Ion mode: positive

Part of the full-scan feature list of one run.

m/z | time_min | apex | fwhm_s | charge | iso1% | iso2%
218.974 | 10.81 | 1.5e4 | 20 | - | - | -
177.949 | 10.81 | 1.4e4 | 8 | - | - | -
115.978 | 10.81 | 6.6e3 | 44 | - | - | -
236.942 | 10.82 | 9.9e3 | 2 | - | - | -
218.148 | 10.82 | 5.4e3 | 11 | - | - | -
195.958 | 10.84 | 5.8e3 | 8 | - | - | -
232.927 | 10.84 | 5.6e3 | 7 | - | - | -
307.904 | 10.88 | 6.3e3 | 23 | - | - | -
98.512 | 10.88 | 7.8e3 | 23 | - | - | -
166.469 | 10.88 | 5.0e3 | 17 | - | - | -
323.876 | 10.89 | 5.7e3 | 11 | - | - | -
276.895 | 10.89 | 1.1e4 | 35 | - | - | -
318.898 | 10.89 | 1.0e4 | 20 | - | - | -
248.900 | 10.90 | 6.7e3 | 24 | - | - | -
111.972 | 10.91 | 1.5e4 | 3 | - | - | -
234.946 | 10.91 | 8.3e3 | 26 | - | - | -
129.952 | 10.91 | 7.6e3 | 40 | - | - | -
248.897 | 10.92 | 7.0e3 | 4 | - | - | -
155.989 | 10.93 | 5.8e3 | 12 | - | - | -
114.072 | 10.93 | 1.8e4 | 22 | - | - | -
273.951 | 10.94 | 8.7e3 | 10 | - | - | -
334.871 | 10.96 | 7.3e3 | 15 | - | - | -
236.939 | 10.97 | 9.1e3 | 2 | - | - | -
247.894 | 10.97 | 5.3e3 | 14 | - | - | -
336.907 | 10.97 | 5.1e3 | 25 | - | - | -
259.892 | 10.98 | 1.0e4 | 22 | - | - | -
176.970 | 10.98 | 5.5e3 | 51 | - | - | -
145.955 | 10.99 | 6.1e3 | 32 | - | - | -
316.052 | 11.00 | 3.2e4 | 2 | 1 | 17 | -
88.950 | 11.00 | 2.9e4 | 2 | - | - | -
198.938 | 11.00 | 2.0e4 | 2 | - | - | -
77.037 | 11.00 | 1.3e4 | 1 | - | - | -
131.083 | 11.00 | 1.1e4 | 1 | - | - | -
220.870 | 11.00 | 1.1e4 | 2 | - | - | -
100.110 | 11.00 | 1.1e4 | 2 | - | - | -
280.093 | 11.00 | 9.3e3 | 1 | - | - | -
231.903 | 11.00 | 8.3e3 | 13 | - | - | -
368.841 | 11.00 | 6.1e3 | 2 | - | - | -
229.140 | 11.00 | 5.1e3 | 56 | - | - | -
287.888 | 11.01 | 2.4e4 | 24 | - | - | -
